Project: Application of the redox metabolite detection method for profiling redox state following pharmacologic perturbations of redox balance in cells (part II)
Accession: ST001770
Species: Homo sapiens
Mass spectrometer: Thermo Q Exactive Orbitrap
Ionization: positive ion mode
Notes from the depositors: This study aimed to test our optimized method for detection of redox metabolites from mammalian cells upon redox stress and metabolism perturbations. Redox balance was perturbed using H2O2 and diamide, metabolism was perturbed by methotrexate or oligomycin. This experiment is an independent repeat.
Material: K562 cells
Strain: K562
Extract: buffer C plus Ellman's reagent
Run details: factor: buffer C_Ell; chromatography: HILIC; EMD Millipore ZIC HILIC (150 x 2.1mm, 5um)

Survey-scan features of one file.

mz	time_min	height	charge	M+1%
254.086	11.17	1.3e5	-	-
551.967	11.17	9.4e4	-	-
205.086	11.17	9.1e4	-	-
448.363	11.17	8.3e4	-	-
163.075	11.17	6.9e4	-	-
253.102	11.17	6.4e4	-	-
100.112	11.17	6.3e4	-	-
282.221	11.17	5.6e4	-	-
576.409	11.17	5.1e4	-	-
727.923	11.17	4.9e4	-	-
300.107	11.21	8.8e5	1	15
284.196	11.21	6.8e5	1	16
744.082	11.21	4.6e5	1	30
538.083	11.21	3.3e5	-	-
138.055	11.21	3.0e5	-	-
343.039	11.21	2.8e5	-	-
372.544	11.21	2.6e5	-	-
231.011	11.21	2.4e5	-	-
282.096	11.21	1.9e5	-	-
364.065	11.21	1.9e5	-	-
228.195	11.21	1.7e5	-	-
428.275	11.21	1.2e5	-	-
366.115	11.21	1.2e5	-	-
321.057	11.21	1.0e5	-	-
220.133	11.21	8.2e4	-	-
172.060	11.21	8.1e4	-	-
113.107	11.21	7.8e4	-	-
131.162	11.21	7.4e4	-	-
237.108	11.21	7.2e4	-	-
130.086	11.21	6.3e4	-	-
261.242	11.21	5.7e4	-	-
384.402	11.21	5.2e4	-	-
112.050	11.21	5.0e4	-	-
344.227	11.21	4.9e4	-	-
72.081	11.21	4.6e4	-	-
339.263	11.24	9.7e5	1	20
333.057	11.24	2.1e5	-	-
184.066	11.24	2.1e5	-	-
233.124	11.24	1.8e5	-	-
339.344	11.24	1.5e5	-	-
665.038	11.24	1.4e5	-	-
208.169	11.24	1.2e5	-	-
431.384	11.24	9.5e4	-	-
334.124	11.24	9.4e4	-	-
849.071	11.24	9.1e4	-	-
257.153	11.24	9.0e4	-	-
705.938	11.24	7.5e4	-	-
450.018	11.24	6.9e4	-	-
464.373	11.24	6.7e4	-	-
120.044	11.24	6.6e4	-	-
150.027	11.24	6.3e4	-	-
90.091	11.24	6.1e4	-	-
374.063	11.24	6.1e4	-	-
309.165	11.24	5.4e4	-	-
174.128	11.24	5.2e4	-	-
227.175	11.24	5.1e4	-	-
124.058	11.24	4.9e4	-	-
357.282	11.24	4.7e4	-	-
134.045	11.24	4.5e4	-	-
306.094	11.28	3.1e5	-	-
790.011	11.28	1.4e5	-	-
184.084	11.28	1.2e5	-	-
373.050	11.28	1.1e5	-	-
304.247	11.28	7.8e4	-	-
109.028	11.28	7.8e4	-	-
364.100	11.28	7.6e4	-	-
298.992	11.28	7.5e4	-	-
444.102	11.28	4.6e4	-	-
261.036	11.32	1.0e6	1	5
243.026	11.32	9.6e5	1	10
207.005	11.32	7.5e5	-	-
278.063	11.32	4.7e5	-	-
521.066	11.32	4.0e5	-	-
408.161	11.32	3.3e5	1	18
631.169	11.32	3.0e5	-	-
543.048	11.32	3.0e5	-	-
98.984	11.32	2.7e5	-	-
287.087	11.32	2.5e5	-	-
768.031	11.32	2.1e5	-	-
587.109	11.32	1.5e5	-	-
378.186	11.32	1.5e5	-	-
298.052	11.32	1.1e5	-	-
158.045	11.32	1.1e5	-	-
177.050	11.32	9.9e4	-	-
565.030	11.32	9.5e4	-	-
269.076	11.32	9.2e4	-	-
475.203	11.32	7.1e4	-	-
174.992	11.32	4.8e4	-	-
88.039	11.32	4.4e4	-	-
449.076	11.35	6.4e5	1	13
343.053	11.35	2.3e5	-	-
189.179	11.35	2.2e5	-	-
402.977	11.35	1.7e5	-	-
431.102	11.35	1.2e5	-	-
471.058	11.35	9.6e4	-	-
260.052	11.35	8.7e4	-	-
538.165	11.35	6.6e4	-	-
155.106	11.35	6.1e4	-	-
351.068	11.35	5.9e4	-	-
383.217	11.35	5.9e4	-	-
221.149	11.35	5.6e4	-	-
424.959	11.35	5.0e4	-	-
483.014	11.35	4.7e4	-	-
484.276	11.39	8.4e5	1	26
370.073	11.39	5.0e5	1	11
243.073	11.39	2.0e5	-	-
219.174	11.39	1.5e5	-	-
119.085	11.39	1.4e5	-	-
391.044	11.39	1.2e5	-	-
145.049	11.39	7.3e4	-	-
166.086	11.39	6.2e4	-	-
399.250	11.39	5.9e4	-	-
415.211	11.39	5.0e4	-	-
187.000	11.43	4.5e5	-	-
140.995	11.43	1.9e5	-	-
204.147	11.43	9.4e4	-	-
426.007	11.43	7.2e4	-	-
299.084	11.43	6.5e4	-	-
177.113	11.43	5.8e4	-	-
300.201	11.43	5.6e4	-	-
365.039	11.43	5.5e4	-	-
141.091	11.43	4.9e4	-	-
746.097	11.46	8.0e5	1	26
442.146	11.46	6.0e5	1	26
404.025	11.46	2.7e5	-	-
208.982	11.46	2.4e5	-	-
295.093	11.46	1.7e5	-	-
373.552	11.46	1.4e5	-	-
237.196	11.46	1.0e5	-	-
304.161	11.50	3.4e5	-	-
290.145	11.50	1.9e5	-	-
768.079	11.50	1.5e5	1	27
263.087	11.50	1.4e5	-	-
464.128	11.50	1.3e5	-	-
230.964	11.50	1.0e5	-	-
125.071	11.50	9.8e4	-	-
277.032	11.50	8.1e4	-	-
291.082	11.50	7.4e4	-	-
368.063	11.50	6.8e4	-	-
430.861	11.50	6.2e4	-	-
147.113	11.50	6.1e4	-	-
238.180	11.50	6.0e4	-	-
265.055	11.50	5.7e4	-	-
158.081	11.50	5.5e4	-	-
184.181	11.50	4.9e4	-	-
365.206	11.50	4.5e4	-	-
153.091	11.50	4.5e4	-	-
323.068	11.53	1.8e5	-	-
618.323	11.53	1.4e5	-	-
206.055	11.53	1.2e5	-	-
181.008	11.53	1.2e5	-	-
252.992	11.53	1.2e5	-	-
250.188	11.53	5.6e4	-	-
332.331	11.53	4.5e4	-	-
142.948	11.61	6.0e5	-	-
645.130	11.61	3.2e5	1	24
706.082	11.61	1.7e5	-	-
151.096	11.61	9.6e4	-	-
617.696	11.61	8.5e4	-	-
667.112	11.61	8.1e4	-	-
382.865	11.61	7.8e4	-	-
372.951	11.61	7.2e4	-	-
380.857	11.61	6.2e4	-	-
290.098	11.61	6.2e4	-	-
300.891	11.61	6.2e4	-	-
240.924	11.61	5.8e4	-	-
290.268	11.61	4.8e4	-	-
141.091	11.61	4.6e4	-	-
297.916	11.61	4.4e4	-	-
262.906	11.64	2.4e5	-	-
192.050	11.64	1.7e5	-	-
340.080	11.64	1.4e5	-	-
203.006	11.64	7.5e4	-	-
275.934	11.64	6.2e4	-	-
538.163	11.64	5.9e4	-	-
452.844	11.64	4.7e4	-	-
354.866	11.64	4.7e4	-	-
217.950	11.64	4.4e4	-	-
618.072	11.68	2.5e5	-	-
618.198	11.68	1.9e5	-	-
706.225	11.68	1.4e5	-	-
705.940	11.68	1.3e5	-	-
164.930	11.68	1.3e5	-	-
218.984	11.68	1.0e5	-	-
706.511	11.68	1.0e5	-	-
706.368	11.68	1.0e5	-	-
384.402	11.68	5.6e4	-	-
184.064	11.68	5.5e4	-	-
467.996	11.72	2.2e5	-	-
617.822	11.72	1.9e5	-	-
201.984	11.72	1.6e5	-	-
951.043	11.72	7.2e4	-	-
227.175	11.72	4.9e4	-	-
128.953	11.72	4.6e4	-	-
230.175	11.72	4.5e4	-	-
205.154	11.75	7.7e5	1	11
168.989	11.75	2.2e5	-	-
150.979	11.75	1.2e5	-	-
173.103	11.75	7.5e4	-	-
679.104	11.75	6.2e4	-	-
489.964	11.75	6.0e4	-	-
72.081	11.75	5.4e4	-	-
172.133	11.75	5.4e4	-	-
399.144	11.79	3.5e5	1	16
234.077	11.79	3.3e5	-	-
158.165	11.79	3.1e5	-	-
238.037	11.79	2.3e5	-	-
129.138	11.79	2.2e5	-	-
212.953	11.79	1.2e5	-	-
309.165	11.79	1.1e5	-	-
190.971	11.79	1.0e5	-	-
166.107	11.79	5.8e4	-	-
112.112	11.79	5.5e4	-	-
261.120	11.79	5.0e4	-	-
143.107	11.79	4.6e4	-	-
200.184	11.79	4.6e4	-	-
657.122	11.83	2.2e5	1	33
619.165	11.83	1.8e5	-	-
454.096	11.83	1.8e5	-	-
612.071	11.83	1.6e5	-	-
466.013	11.83	1.3e5	-	-
669.078	11.83	1.0e5	-	-
749.080	11.83	8.9e4	-	-
129.102	11.83	7.6e4	-	-
212.105	11.83	7.5e4	-	-
651.107	11.83	7.1e4	-	-
177.091	11.83	5.3e4	-	-
172.169	11.83	5.3e4	-	-
434.334	11.83	5.0e4	-	-
139.112	11.83	5.0e4	-	-
207.159	11.83	4.6e4	-	-
444.031	11.86	9.2e5	1	12
590.089	11.86	5.3e5	1	18
277.102	11.86	3.9e5	1	11
617.947	11.86	2.4e5	-	-
147.113	11.86	2.2e5	-	-
308.081	11.86	1.4e5	-	-
130.086	11.86	1.3e5	-	-
298.187	11.86	1.3e5	-	-
259.092	11.86	1.0e5	-	-
218.150	11.86	7.5e4	-	-
484.116	11.86	7.2e4	-	-
712.005	11.86	7.1e4	-	-
310.086	11.86	6.2e4	-	-
786.599	11.86	5.1e4	-	-
209.153	11.86	4.8e4	-	-
123.117	11.90	4.9e4	-	-
262.050	11.93	3.4e5	-	-
322.076	11.93	2.5e5	-	-
626.902	11.93	1.4e5	-	-
244.190	11.93	1.3e5	-	-
184.064	11.93	9.7e4	-	-
358.233	11.93	9.3e4	-	-
617.696	11.93	7.5e4	-	-
143.039	11.93	6.6e4	-	-
308.090	11.93	6.6e4	-	-
164.128	11.93	5.2e4	-	-
718.874	11.93	4.9e4	-	-
684.201	11.93	4.7e4	-	-
724.879	11.93	4.7e4	-	-
245.076	11.97	4.2e5	-	-
563.948	11.97	4.0e5	1	13
604.922	11.97	2.9e5	1	23
620.898	11.97	1.7e5	-	-
212.087	11.97	1.6e5	-	-
499.002	11.97	1.1e5	-	-
528.923	11.97	9.0e4	-	-
544.904	11.97	8.8e4	-	-
642.879	11.97	8.1e4	-	-
253.103	11.97	6.7e4	-	-
702.897	11.97	6.5e4	-	-
170.058	11.97	6.1e4	-	-
526.953	11.97	5.2e4	-	-
172.097	11.97	5.1e4	-	-
185.070	11.97	4.6e4	-	-
319.077	11.97	4.4e4	-	-
547.971	12.01	7.1e5	1	23
249.071	12.01	4.9e5	1	8
523.971	12.01	4.0e5	1	18
968.942	12.01	3.3e5	1	28
524.955	12.01	3.1e5	-	-
522.921	12.01	2.1e5	-	-
990.918	12.01	2.1e5	-	-
540.933	12.01	1.6e5	-	-
97.029	12.01	1.4e5	-	-
97.027	12.01	1.2e5	-	-
985.969	12.01	9.2e4	-	-
139.018	12.01	7.3e4	-	-
212.084	12.04	1.7e5	-	-
530.033	12.04	1.2e5	-	-
125.000	12.04	5.4e4	-	-
290.268	12.04	5.0e4	-	-
338.341	12.08	5.8e5	-	-
194.084	12.08	4.2e5	1	12
277.031	12.08	3.1e5	-	-
322.089	12.08	2.3e5	-	-
422.035	12.08	1.7e5	-	-
214.099	12.08	1.6e5	-	-
204.086	12.08	1.2e5	-	-
212.105	12.08	1.2e5	-	-
288.084	12.08	1.1e5	-	-
158.096	12.08	9.0e4	-	-
212.081	12.08	6.9e4	-	-
131.053	12.08	6.9e4	-	-
365.206	12.08	6.6e4	-	-
719.913	12.08	5.9e4	-	-
325.042	12.08	5.8e4	-	-
724.869	12.08	5.7e4	-	-
167.106	12.08	5.5e4	-	-
129.066	12.08	4.6e4	-	-
270.073	12.08	4.5e4	-	-
259.021	12.12	9.0e5	1	7
310.008	12.12	8.9e5	1	5
292.982	12.12	5.0e5	-	-
528.942	12.12	4.2e5	-	-
621.938	12.12	3.2e5	1	29
338.039	12.12	2.9e5	-	-
225.016	12.12	2.5e5	-	-
299.013	12.12	2.4e5	-	-
176.994	12.12	2.1e5	-	-
417.969	12.12	2.0e5	-	-
212.043	12.12	2.0e5	-	-
314.963	12.12	2.0e5	-	-
127.039	12.12	1.9e5	-	-
637.915	12.12	1.4e5	-	-
218.974	12.12	9.6e4	-	-
414.006	12.12	9.5e4	-	-
184.065	12.12	8.8e4	-	-
648.888	12.12	8.6e4	-	-
207.005	12.12	8.4e4	-	-
184.066	12.12	7.9e4	-	-
109.028	12.12	7.2e4	-	-
190.034	12.12	6.7e4	-	-
740.846	12.12	6.6e4	-	-
213.015	12.12	6.5e4	-	-
426.990	12.12	5.9e4	-	-
133.061	12.12	5.9e4	-	-
202.997	12.12	5.8e4	-	-
176.961	12.12	5.7e4	-	-
260.000	12.12	5.2e4	-	-
289.139	12.12	5.1e4	-	-
244.118	12.12	5.0e4	-	-
208.045	12.12	4.7e4	-	-
141.018	12.12	4.6e4	-	-
228.123	12.12	4.4e4	-	-
243.026	12.15	4.4e5	-	-
142.938	12.15	2.9e5	-	-
175.024	12.15	2.7e5	-	-
139.002	12.15	2.4e5	-	-
129.018	12.15	1.5e5	-	-
137.983	12.15	1.5e5	-	-
386.060	12.15	1.5e5	-	-
262.887	12.15	1.3e5	-	-
824.970	12.15	1.2e5	-	-
264.071	12.15	1.2e5	-	-
235.169	12.15	9.5e4	-	-
642.871	12.15	7.7e4	-	-
140.995	12.15	6.9e4	-	-
157.013	12.15	6.4e4	-	-
225.071	12.15	5.5e4	-	-
341.003	12.19	1.0e6	-	-
362.985	12.19	7.8e5	1	10
193.034	12.19	3.7e5	-	-
147.029	12.19	2.3e5	-	-
152.056	12.19	1.3e5	-	-
846.950	12.19	1.1e5	-	-
212.107	12.19	1.1e5	-	-
111.008	12.19	7.6e4	-	-
868.930	12.19	6.4e4	-	-
384.076	12.19	6.3e4	-	-
466.012	12.19	6.0e4	-	-
482.934	12.23	1.2e5	-	-
320.061	12.23	9.1e4	-	-
364.202	12.23	8.8e4	-	-
698.969	12.23	7.9e4	-	-
274.040	12.23	6.1e4	-	-
416.985	12.23	5.4e4	-	-
238.092	12.26	3.8e5	-	-
256.030	12.26	1.9e5	-	-
297.056	12.26	1.3e5	-	-
230.990	12.26	8.4e4	-	-
340.063	12.26	8.3e4	-	-
967.957	12.26	7.9e4	-	-
164.920	12.26	7.1e4	-	-
706.082	12.26	6.8e4	-	-
714.948	12.26	5.4e4	-	-
324.996	12.26	5.0e4	-	-
310.310	12.26	5.0e4	-	-
300.201	12.26	4.6e4	-	-
198.128	12.26	4.6e4	-	-
193.143	12.26	4.4e4	-	-
621.192	12.30	5.2e5	-	-
621.067	12.30	2.5e5	-	-
383.399	12.30	1.9e5	1	29
621.819	12.30	1.5e5	-	-
112.050	12.30	9.7e4	-	-
342.006	12.30	8.0e4	-	-
697.986	12.30	6.7e4	-	-
178.122	12.30	5.4e4	-	-
139.112	12.30	4.7e4	-	-
